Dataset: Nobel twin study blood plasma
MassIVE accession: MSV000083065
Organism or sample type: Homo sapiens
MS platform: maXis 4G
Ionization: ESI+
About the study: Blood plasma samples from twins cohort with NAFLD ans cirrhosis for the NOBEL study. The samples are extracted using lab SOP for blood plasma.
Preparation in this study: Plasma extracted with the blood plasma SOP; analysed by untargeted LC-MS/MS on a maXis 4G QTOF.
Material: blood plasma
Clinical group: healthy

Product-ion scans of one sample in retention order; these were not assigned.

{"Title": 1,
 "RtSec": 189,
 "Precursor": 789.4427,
 "mz_array": [148.0493, 177.1136, 187.1109, 226.0872, 321.0251, 336.1895, 353.2165, 369.2436, 389.0637, 453.9844, 534.0313, 564.0566, 598.6947, 626.9799, 709.3587, 785.8715, 787.6876, 789.4415],
 "intensity_array": [108, 94, 133, 150, 94, 125, 94, 108, 103, 117, 114, 97, 94, 94, 119, 108, 108, 999]}

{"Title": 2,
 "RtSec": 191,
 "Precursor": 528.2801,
 "mz_array": [86.0949, 96.0414, 132.1026, 166.0643, 209.1390, 251.1525, 272.9083, 316.1298, 406.1882, 437.2252, 449.7408, 454.2263, 463.2361, 463.7319, 482.1724, 506.9972, 519.4955, 526.5029],
 "intensity_array": [277, 146, 999, 242, 146, 507, 173, 150, 246, 196, 184, 307, 192, 234, 154, 161, 242, 300]}

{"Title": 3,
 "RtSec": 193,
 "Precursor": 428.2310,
 "mz_array": [86.9555, 89.0597, 144.0762, 162.1906, 188.0716, 188.1032, 210.1140, 232.1332, 254.1400, 261.0894, 263.9584, 270.1698, 303.1700, 309.0725, 383.2242, 401.2735, 417.7362, 428.2313],
 "intensity_array": [40, 61, 53, 50, 41, 110, 53, 55, 48, 42, 39, 43, 42, 53, 40, 48, 75, 999]}

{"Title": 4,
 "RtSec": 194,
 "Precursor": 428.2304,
 "mz_array": [89.0590, 125.0985, 133.0882, 149.0135, 161.1352, 226.0727, 284.9948, 292.0417, 301.1545, 312.9362, 331.2243, 339.0661, 367.1104, 371.9904, 418.2412, 425.7247, 426.1764, 428.2362],
 "intensity_array": [164, 156, 275, 156, 183, 149, 183, 195, 153, 175, 145, 145, 172, 149, 297, 301, 137, 999]}

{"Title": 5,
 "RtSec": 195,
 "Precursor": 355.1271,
 "mz_array": [159.1187, 172.9898, 187.1503, 206.0817, 245.0458, 278.9338, 279.1127, 281.1440, 281.2129, 293.2389, 294.9695, 297.1318, 322.0465, 323.1035, 324.1002, 344.9628, 353.2242, 355.1227],
 "intensity_array": [86, 70, 72, 93, 75, 95, 210, 93, 93, 91, 88, 79, 91, 578, 137, 77, 88, 999]}

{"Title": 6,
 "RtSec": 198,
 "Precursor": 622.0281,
 "mz_array": [186.9640, 212.9116, 245.9369, 254.9317, 263.9475, 269.9367, 287.9518, 290.0076, 290.9272, 329.9623, 331.9576, 393.9698, 431.0125, 477.9872, 540.0129, 541.0110, 602.3946, 622.0292],
 "intensity_array": [29, 25, 33, 33, 26, 43, 39, 33, 24, 26, 24, 24, 28, 39, 175, 39, 23, 999]}

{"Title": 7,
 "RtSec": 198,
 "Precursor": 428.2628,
 "mz_array": [89.0577, 113.0218, 124.0815, 133.0857, 162.0535, 165.0681, 167.0858, 168.0895, 177.1138, 256.1677, 306.1317, 326.1582, 371.2123, 382.1530, 391.1070],
 "intensity_array": [111, 67, 50, 150, 43, 120, 999, 55, 152, 49, 42, 45, 41, 41, 41]}

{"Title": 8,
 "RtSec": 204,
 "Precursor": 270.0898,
 "mz_array": [86.0236, 88.0747, 125.0149, 138.0097, 138.9932, 145.0483, 146.0616, 162.0103, 162.0571, 180.0199, 198.0323, 199.0363, 200.0289, 254.0806, 270.0906],
 "intensity_array": [99, 30, 35, 33, 40, 22, 35, 32, 30, 24, 508, 32, 92, 22, 999]}

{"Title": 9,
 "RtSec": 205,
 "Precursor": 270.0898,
 "mz_array": [86.0238, 88.0742, 101.0019, 107.0869, 127.0451, 138.9956, 162.0585, 164.0076, 169.1212, 198.0326, 199.0350, 200.0314, 234.0625, 270.0886],
 "intensity_array": [151, 31, 23, 25, 21, 87, 22, 21, 20, 490, 76, 87, 22, 999]}

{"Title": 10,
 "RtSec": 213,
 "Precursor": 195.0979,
 "mz_array": [75.0454, 76.9292, 95.0870, 113.9635, 135.0450, 137.0926, 139.0681, 139.1098, 149.9773, 151.0053, 153.0006, 156.0670, 160.9927, 177.0102, 186.9254],
 "intensity_array": [361, 319, 319, 340, 999, 255, 414, 308, 414, 425, 446, 500, 382, 414, 361]}

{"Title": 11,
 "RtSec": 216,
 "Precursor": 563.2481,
 "mz_array": [113.9606, 163.0018, 184.9373, 199.0239, 217.0345, 231.1766, 290.9723, 355.0937, 366.9315, 367.0521, 387.2111, 405.0491, 472.0810, 525.4907, 540.4405, 540.4824, 560.0632, 563.2415],
 "intensity_array": [175, 166, 175, 497, 449, 183, 179, 153, 205, 183, 580, 170, 175, 161, 175, 205, 157, 999]}

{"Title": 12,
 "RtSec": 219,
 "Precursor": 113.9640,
 "mz_array": [90.9979, 109.0112, 113.9647],
 "intensity_array": [115, 98, 999]}

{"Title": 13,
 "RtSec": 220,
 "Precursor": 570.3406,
 "mz_array": [104.1036, 124.9964, 167.1113, 184.0731, 185.0761, 200.9976, 223.0078, 236.0117, 241.0988, 293.0580, 309.1471, 353.8843, 370.9967, 516.3038, 527.0088, 552.3322, 553.2654, 570.3385],
 "intensity_array": [156, 222, 182, 999, 131, 174, 127, 124, 160, 145, 134, 189, 124, 124, 116, 563, 134, 541]}

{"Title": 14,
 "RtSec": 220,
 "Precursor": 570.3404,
 "mz_array": [104.1066, 184.0757, 253.9303, 361.1484, 369.1950, 377.4608, 412.2129, 413.6549, 417.0717, 424.9208, 440.2523, 451.9480, 452.2811, 500.9720, 517.2823, 552.2459, 552.3270, 570.3434],
 "intensity_array": [97, 550, 63, 61, 63, 61, 89, 99, 94, 63, 67, 72, 77, 70, 66, 66, 147, 999]}

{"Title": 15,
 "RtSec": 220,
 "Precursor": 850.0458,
 "mz_array": [145.1064, 177.9857, 187.0471, 212.9109, 360.0627, 360.9207, 394.1629, 396.9780, 507.3222, 621.0793, 641.3420, 676.6188, 696.8409, 724.8074, 807.8352, 808.0017, 808.5997, 809.0062],
 "intensity_array": [110, 77, 84, 75, 105, 79, 89, 79, 82, 79, 91, 91, 82, 77, 84, 999, 100, 231]}

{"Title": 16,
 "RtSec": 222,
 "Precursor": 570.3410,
 "mz_array": [104.1075, 105.1110, 124.9973, 166.0900, 179.0036, 184.0740, 185.0829, 203.0904, 282.9153, 319.1429, 326.8149, 413.2764, 413.9350, 427.9798, 552.3325, 554.2474, 568.3162, 570.3403],
 "intensity_array": [363, 63, 98, 81, 63, 999, 69, 65, 71, 87, 61, 60, 65, 58, 179, 63, 97, 613]}

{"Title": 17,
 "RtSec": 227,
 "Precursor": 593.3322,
 "mz_array": [184.0744, 185.0116, 189.1618, 210.1197, 211.1270, 285.1717, 343.1633, 344.1702, 345.1783, 367.1717, 385.9405, 453.9853, 456.1721, 469.2578, 574.4833, 590.2964, 591.3141, 593.3407],
 "intensity_array": [217, 89, 94, 96, 140, 181, 784, 623, 153, 102, 117, 100, 89, 159, 91, 174, 501, 999]}

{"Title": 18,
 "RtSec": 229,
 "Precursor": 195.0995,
 "mz_array": [105.0680, 107.0531, 113.9317, 122.9385, 123.0444, 131.9533, 135.0453, 138.0689, 157.0515, 161.0960, 171.9852, 173.0932, 177.0507, 195.0960],
 "intensity_array": [141, 231, 181, 171, 216, 115, 497, 291, 151, 115, 176, 256, 321, 999]}

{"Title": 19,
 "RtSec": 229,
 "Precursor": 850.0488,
 "mz_array": [132.9880, 137.8665, 231.0916, 277.9290, 288.8600, 409.6618, 512.8785, 553.2144, 620.8905, 648.2288, 659.0823, 665.0675, 675.9783, 770.8782, 807.9279, 808.0015, 808.1248, 809.0098],
 "intensity_array": [170, 82, 101, 82, 77, 86, 86, 77, 109, 77, 77, 86, 199, 77, 132, 999, 98, 132]}

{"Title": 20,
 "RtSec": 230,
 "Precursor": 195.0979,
 "mz_array": [91.0531, 113.9634, 117.0714, 125.9627, 132.0357, 135.0457, 137.0211, 138.0670, 149.0594, 152.9305, 160.0310, 163.0368, 167.0799, 170.0041, 173.9865, 186.0826, 189.0242, 191.0393],
 "intensity_array": [406, 406, 417, 296, 582, 329, 176, 999, 395, 384, 340, 220, 527, 417, 121, 439, 417, 571]}

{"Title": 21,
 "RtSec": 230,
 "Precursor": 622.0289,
 "mz_array": [125.9911, 212.9241, 227.9299, 228.9097, 230.9275, 243.9432, 269.9371, 289.9420, 290.9245, 334.9355, 393.9704, 412.2845, 450.0023, 511.1947, 540.0083, 559.0243, 619.3401, 622.0301],
 "intensity_array": [22, 23, 39, 34, 33, 34, 37, 40, 29, 22, 32, 27, 28, 24, 124, 27, 22, 999]}

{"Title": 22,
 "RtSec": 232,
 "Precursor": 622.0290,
 "mz_array": [166.0659, 184.0731, 203.9680, 206.9731, 212.9170, 225.9346, 248.9139, 290.9298, 311.9460, 351.9720, 393.9668, 413.9798, 455.9797, 476.0104, 540.0081, 541.0010, 558.0079, 622.0298],
 "intensity_array": [36, 36, 34, 32, 53, 55, 49, 87, 36, 41, 45, 33, 52, 39, 134, 56, 42, 999]}

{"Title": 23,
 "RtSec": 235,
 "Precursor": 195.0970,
 "mz_array": [89.0595, 134.9839, 135.0437, 136.9325, 138.0694, 148.0894, 151.0395, 153.1250, 163.0569, 165.0608, 172.9777],
 "intensity_array": [520, 383, 999, 561, 438, 616, 370, 589, 438, 917, 219]}

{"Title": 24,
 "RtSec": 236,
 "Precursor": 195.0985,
 "mz_array": [89.0624, 113.9364, 113.9621, 115.8931, 121.1007, 123.0942, 125.0194, 135.0420, 137.0553, 138.0675, 138.9434, 154.9398, 154.9547, 162.0571, 177.0324, 181.0840],
 "intensity_array": [160, 143, 125, 74, 117, 212, 177, 999, 151, 294, 99, 117, 121, 195, 182, 255]}

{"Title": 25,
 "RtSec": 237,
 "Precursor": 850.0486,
 "mz_array": [99.0523, 163.9765, 175.9871, 183.9502, 185.0203, 203.0622, 236.9255, 339.2314, 339.9465, 357.9388, 546.2664, 675.9735, 783.0922, 788.4345, 808.0078, 809.0109, 848.3859, 850.0491],
 "intensity_array": [89, 112, 207, 82, 105, 85, 98, 114, 80, 82, 82, 120, 85, 85, 999, 107, 100, 241]}

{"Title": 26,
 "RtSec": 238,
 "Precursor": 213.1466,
 "mz_array": [84.9598, 95.0162, 113.0599, 125.9884, 137.0947, 149.9382, 151.0406, 152.0644, 153.0551, 181.0646, 185.0967, 189.0719, 192.0527, 195.1055, 195.1376, 196.0983, 200.0956, 213.1464],
 "intensity_array": [69, 40, 49, 54, 37, 40, 40, 37, 43, 50, 38, 39, 42, 50, 59, 35, 38, 999]}

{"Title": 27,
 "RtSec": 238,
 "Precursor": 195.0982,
 "mz_array": [107.0459, 108.0855, 109.1004, 125.0366, 134.9426, 135.0420, 138.0550, 159.0175, 177.0586, 178.0450, 190.9877],
 "intensity_array": [220, 186, 220, 619, 167, 999, 240, 180, 373, 266, 273]}

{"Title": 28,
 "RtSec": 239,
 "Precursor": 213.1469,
 "mz_array": [84.9492, 84.9598, 102.9417, 118.9607, 125.9881, 132.9105, 143.9962, 147.9514, 149.9388, 150.9891, 160.9567, 162.0061, 166.0764, 169.0160, 184.9736, 190.9951, 202.0626, 213.1463],
 "intensity_array": [24, 28, 24, 30, 73, 31, 26, 30, 25, 34, 28, 28, 30, 27, 27, 36, 33, 999]}

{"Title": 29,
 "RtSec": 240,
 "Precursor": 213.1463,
 "mz_array": [84.9600, 92.8998, 118.9961, 121.0679, 123.0834, 126.9980, 131.9315, 132.8850, 136.0207, 143.9965, 149.9433, 150.0998, 172.9551, 172.9907, 191.9543, 194.1575, 194.9420, 213.1481],
 "intensity_array": [92, 43, 48, 38, 55, 113, 36, 62, 66, 92, 102, 40, 60, 61, 52, 47, 41, 999]}

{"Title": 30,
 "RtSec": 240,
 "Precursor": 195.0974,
 "mz_array": [79.0544, 82.9424, 85.9728, 89.0607, 123.1160, 132.9558, 135.0560, 135.0751, 137.0970, 138.0644, 151.0766, 151.1026, 151.9261, 154.9635, 156.0070, 159.0242, 170.9412, 181.0808],
 "intensity_array": [676, 500, 470, 426, 441, 838, 823, 500, 529, 823, 441, 999, 514, 485, 573, 470, 779, 720]}

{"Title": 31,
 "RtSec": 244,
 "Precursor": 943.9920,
 "mz_array": [164.9281, 217.0222, 260.8538, 287.2194, 301.1448, 361.1725, 372.9930, 411.4631, 447.2323, 477.9138, 538.3085, 654.1709, 683.1473, 732.8882, 764.0035, 775.1356, 900.9803, 943.9846],
 "intensity_array": [105, 108, 116, 86, 111, 81, 81, 108, 81, 84, 116, 124, 89, 105, 95, 92, 97, 999]}

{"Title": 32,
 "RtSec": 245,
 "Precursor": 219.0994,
 "mz_array": [90.9771, 125.0034, 141.0612, 159.0090, 165.1269, 176.9494, 176.9783, 183.0252, 183.1020, 184.0042, 184.9692, 186.9929, 187.0987, 200.1231, 202.1227, 212.0089, 215.9348, 219.0999],
 "intensity_array": [79, 73, 51, 75, 65, 49, 83, 77, 77, 53, 43, 75, 77, 53, 73, 71, 63, 999]}

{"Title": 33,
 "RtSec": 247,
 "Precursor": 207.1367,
 "mz_array": [75.9036, 95.0833, 119.0883, 130.0658, 143.9969, 152.9042, 165.1075, 166.0967, 172.0279, 176.0491, 182.8429, 182.9727, 190.0878, 191.1432, 191.9980, 195.0720, 202.9798, 207.1359],
 "intensity_array": [52, 52, 43, 106, 87, 62, 56, 57, 45, 52, 47, 75, 87, 58, 49, 61, 53, 999]}

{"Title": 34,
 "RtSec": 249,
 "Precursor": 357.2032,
 "mz_array": [100.9915, 123.1158, 131.0870, 132.0576, 147.1203, 156.0235, 159.1170, 181.0195, 185.1380, 192.9479, 229.1197, 237.0840, 264.9519, 273.9857, 299.2123, 315.0883, 350.1790, 355.2790],
 "intensity_array": [599, 636, 690, 690, 817, 654, 563, 835, 763, 636, 654, 872, 690, 581, 654, 599, 745, 999]}

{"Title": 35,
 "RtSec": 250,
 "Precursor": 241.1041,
 "mz_array": [93.0695, 96.9956, 113.9682, 114.9975, 119.0835, 120.9763, 125.0569, 127.0361, 138.9883, 169.0468, 172.9926, 184.8314, 185.9744, 197.1102, 203.0778, 225.0803, 226.9616, 241.1041],
 "intensity_array": [135, 114, 185, 173, 118, 131, 131, 55, 122, 93, 93, 76, 101, 266, 143, 173, 194, 999]}

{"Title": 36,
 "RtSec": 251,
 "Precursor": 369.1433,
 "mz_array": [117.0684, 183.1189, 196.9773, 219.1410, 221.1021, 223.1438, 230.1302, 231.1372, 251.1701, 261.1200, 264.1426, 275.0420, 307.2157, 308.2149, 337.1180, 338.1252, 339.1248, 369.1401],
 "intensity_array": [160, 167, 200, 123, 123, 126, 152, 204, 204, 167, 134, 163, 152, 200, 999, 320, 126, 706]}

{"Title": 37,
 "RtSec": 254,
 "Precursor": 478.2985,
 "mz_array": [165.1146, 175.0416, 199.0594, 217.0918, 223.0019, 237.0803, 282.0884, 304.0042, 306.2045, 318.9425, 320.8987, 380.3358, 381.3302, 398.3396, 399.3569, 400.3431, 429.0717, 478.3009],
 "intensity_array": [68, 87, 71, 69, 66, 71, 69, 77, 69, 98, 77, 894, 312, 468, 144, 77, 75, 999]}

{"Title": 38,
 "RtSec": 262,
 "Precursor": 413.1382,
 "mz_array": [142.9378, 144.9317, 160.1236, 192.0157, 210.9936, 211.1102, 212.0707, 226.1753, 229.0378, 253.1948, 254.1990, 259.0106, 272.2043, 278.8834, 327.9442, 352.1714, 387.0764, 411.2066],
 "intensity_array": [999, 93, 65, 47, 54, 49, 70, 53, 50, 88, 139, 52, 50, 53, 53, 174, 49, 77]}

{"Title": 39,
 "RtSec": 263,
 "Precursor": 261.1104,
 "mz_array": [97.0634, 114.0654, 120.9551, 132.9904, 141.9598, 156.9742, 160.9915, 177.0056, 185.1197, 203.1034, 220.8867, 225.1499, 236.0904, 236.9137, 248.7836, 261.1125],
 "intensity_array": [122, 129, 111, 104, 84, 143, 118, 136, 122, 205, 139, 132, 101, 143, 70, 999]}

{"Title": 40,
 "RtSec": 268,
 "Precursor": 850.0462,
 "mz_array": [102.0547, 185.0802, 212.9194, 216.1429, 221.1014, 238.9552, 291.9576, 474.0811, 532.7098, 567.0297, 623.8795, 647.2465, 670.1863, 787.1348, 807.8139, 808.0031, 809.0308, 850.0413],
 "intensity_array": [125, 116, 122, 159, 105, 111, 108, 114, 153, 108, 114, 142, 108, 114, 105, 999, 128, 394]}

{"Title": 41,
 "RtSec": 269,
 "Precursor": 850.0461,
 "mz_array": [245.9386, 247.9334, 255.1235, 381.9740, 432.0414, 443.2283, 469.1159, 476.9101, 556.1793, 563.9706, 607.3136, 609.5012, 655.9710, 676.0015, 808.0006, 808.9802, 809.0264, 850.0379],
 "intensity_array": [119, 121, 110, 91, 121, 87, 106, 85, 104, 257, 93, 87, 110, 102, 999, 91, 244, 267]}

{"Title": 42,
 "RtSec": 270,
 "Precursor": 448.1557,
 "mz_array": [98.0959, 120.0853, 148.0750, 152.0266, 164.0703, 174.0632, 176.0713, 177.0770, 188.0038, 189.9981, 218.1220, 219.1187, 245.0452, 285.0907, 286.0992, 287.0914, 289.0895, 448.1565],
 "intensity_array": [42, 20, 40, 22, 67, 30, 235, 33, 22, 28, 107, 46, 27, 371, 117, 139, 32, 999]}

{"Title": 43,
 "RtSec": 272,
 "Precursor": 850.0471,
 "mz_array": [120.0812, 163.0603, 229.9271, 279.1128, 296.1953, 299.9241, 317.1373, 319.9326, 360.2308, 459.2071, 514.1846, 563.9696, 571.9032, 675.9832, 683.5636, 757.2816, 807.9935, 850.0525],
 "intensity_array": [82, 84, 104, 80, 102, 86, 112, 112, 90, 84, 92, 80, 86, 96, 96, 94, 999, 150]}

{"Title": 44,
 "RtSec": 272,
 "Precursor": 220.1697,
 "mz_array": [84.0239, 139.0369, 143.0722, 146.0616, 147.0761, 149.0148, 152.1047, 165.1102, 173.9887, 174.9886, 175.9842, 179.0001, 187.1338, 188.1231, 193.1781, 214.1839, 214.9342, 220.1673],
 "intensity_array": [105, 139, 102, 120, 102, 136, 86, 123, 999, 123, 200, 108, 102, 197, 99, 111, 108, 160]}

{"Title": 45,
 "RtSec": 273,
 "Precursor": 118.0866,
 "mz_array": [76.9281, 92.0511, 96.0089, 118.0883],
 "intensity_array": [64, 66, 102, 999]}

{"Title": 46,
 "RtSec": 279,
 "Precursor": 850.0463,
 "mz_array": [120.0818, 164.9211, 235.0780, 255.2112, 292.9168, 294.1092, 339.9399, 380.9318, 675.9811, 709.8860, 747.8693, 791.9122, 807.9290, 808.0065, 809.0139, 809.9759, 810.0241, 844.4307],
 "intensity_array": [89, 138, 100, 93, 89, 93, 118, 87, 97, 104, 89, 91, 87, 999, 170, 93, 122, 144]}

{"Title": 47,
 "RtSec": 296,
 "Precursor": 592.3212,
 "mz_array": [104.1065, 124.9996, 135.0044, 145.1025, 157.1253, 177.1051, 184.0726, 290.0097, 436.2818, 449.1965, 500.7475, 501.2946, 515.1703, 557.2700, 574.3077, 590.1337, 590.3132, 592.3223],
 "intensity_array": [447, 174, 229, 189, 179, 263, 899, 219, 278, 209, 249, 204, 199, 239, 199, 189, 398, 999]}

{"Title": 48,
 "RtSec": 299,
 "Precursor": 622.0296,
 "mz_array": [204.9752, 210.9234, 240.9004, 245.9390, 246.9232, 269.9349, 289.9388, 311.9509, 315.0649, 385.1786, 413.3078, 475.9985, 477.9948, 496.0290, 509.2226, 537.9559, 540.0004, 622.0302],
 "intensity_array": [41, 67, 40, 81, 54, 60, 36, 42, 38, 38, 36, 77, 49, 36, 36, 36, 247, 999]}

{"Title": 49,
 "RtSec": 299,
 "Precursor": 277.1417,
 "mz_array": [171.0343, 194.0385, 201.0455, 210.0739, 212.8484, 219.0554, 232.1211, 240.1729, 255.0175, 277.1379],
 "intensity_array": [57, 47, 250, 91, 105, 111, 155, 138, 118, 999]}

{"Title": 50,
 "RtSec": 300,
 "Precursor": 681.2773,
 "mz_array": [99.0545, 174.0898, 211.0843, 211.1194, 271.1392, 284.1240, 285.1262, 296.1552, 299.1392, 300.1454, 379.1464, 382.9411, 429.1618, 430.1722, 507.1870, 649.2604, 676.5551, 681.2725],
 "intensity_array": [145, 149, 158, 174, 155, 228, 199, 168, 999, 455, 158, 168, 550, 433, 161, 164, 285, 348]}

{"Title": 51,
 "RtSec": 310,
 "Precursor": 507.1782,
 "mz_array": [165.0690, 166.0777, 167.0861, 168.0881, 265.0839, 266.0897],
 "intensity_array": [106, 55, 999, 97, 428, 83]}

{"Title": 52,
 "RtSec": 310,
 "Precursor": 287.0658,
 "mz_array": [97.0644, 118.9734, 142.0873, 167.0857, 184.0779, 197.1592, 228.9566, 237.2190, 244.8892, 253.2164, 255.1252, 266.0137, 271.1664, 284.2495, 285.1261, 287.0678],
 "intensity_array": [59, 111, 39, 27, 58, 55, 55, 52, 72, 42, 61, 52, 33, 45, 92, 999]}

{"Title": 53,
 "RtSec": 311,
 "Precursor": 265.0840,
 "mz_array": [152.0616, 165.0726, 167.0863, 168.0890, 265.0820],
 "intensity_array": [112, 126, 999, 252, 45]}

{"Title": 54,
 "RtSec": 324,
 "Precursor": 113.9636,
 "mz_array": [90.9486, 113.9639],
 "intensity_array": [240, 999]}

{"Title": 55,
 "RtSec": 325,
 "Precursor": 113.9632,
 "mz_array": [90.9519, 113.9624],
 "intensity_array": [92, 999]}

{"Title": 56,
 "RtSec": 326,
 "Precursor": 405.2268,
 "mz_array": [144.0932, 146.1486, 170.9861, 221.1158, 249.2632, 251.9996, 261.0032, 261.0739, 262.1576, 267.1665, 292.1249, 321.9226, 323.1639, 347.2248, 362.2423, 371.2671, 403.2266, 405.2266],
 "intensity_array": [156, 82, 74, 137, 92, 79, 69, 95, 71, 111, 69, 82, 114, 85, 143, 74, 77, 999]}

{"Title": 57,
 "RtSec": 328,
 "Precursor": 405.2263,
 "mz_array": [91.0561, 129.1042, 149.0604, 163.1104, 173.1343, 239.0894, 281.2574, 282.1757, 292.8347, 305.0519, 341.0967, 372.9512, 380.9436, 389.0488, 389.1922, 403.1312, 403.2201, 405.2216],
 "intensity_array": [84, 84, 58, 54, 77, 193, 80, 56, 80, 95, 71, 69, 82, 88, 58, 120, 56, 999]}

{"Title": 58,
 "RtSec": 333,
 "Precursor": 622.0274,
 "mz_array": [193.9760, 206.9645, 212.9161, 225.9320, 247.9397, 259.1938, 269.9265, 290.9297, 331.9561, 334.9333, 393.9720, 407.3131, 477.9943, 486.6819, 539.9991, 558.0103, 613.0610, 622.0308],
 "intensity_array": [43, 39, 67, 59, 68, 44, 51, 45, 68, 48, 89, 42, 95, 42, 139, 42, 42, 999]}

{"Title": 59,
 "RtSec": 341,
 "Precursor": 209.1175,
 "mz_array": [81.0714, 83.0470, 84.0233, 84.9575, 135.0457, 136.0471, 138.9902, 139.0384, 140.0418, 149.0553, 153.0581, 154.0583, 155.0067, 164.0363, 181.1235, 183.0172, 195.0824, 209.1191],
 "intensity_array": [20, 24, 19, 19, 130, 26, 27, 141, 25, 22, 205, 42, 19, 22, 18, 27, 21, 999]}

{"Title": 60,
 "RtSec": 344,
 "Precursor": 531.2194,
 "mz_array": [86.0342, 86.0935, 124.9997, 184.0732, 247.1583, 253.0509, 290.1378, 309.1121, 309.1849, 355.1932, 356.1899, 383.1215, 465.2447, 482.0504, 485.2074, 492.1873, 528.2886, 531.2218],
 "intensity_array": [22, 18, 17, 100, 23, 17, 28, 24, 147, 200, 63, 18, 29, 18, 49, 18, 18, 999]}
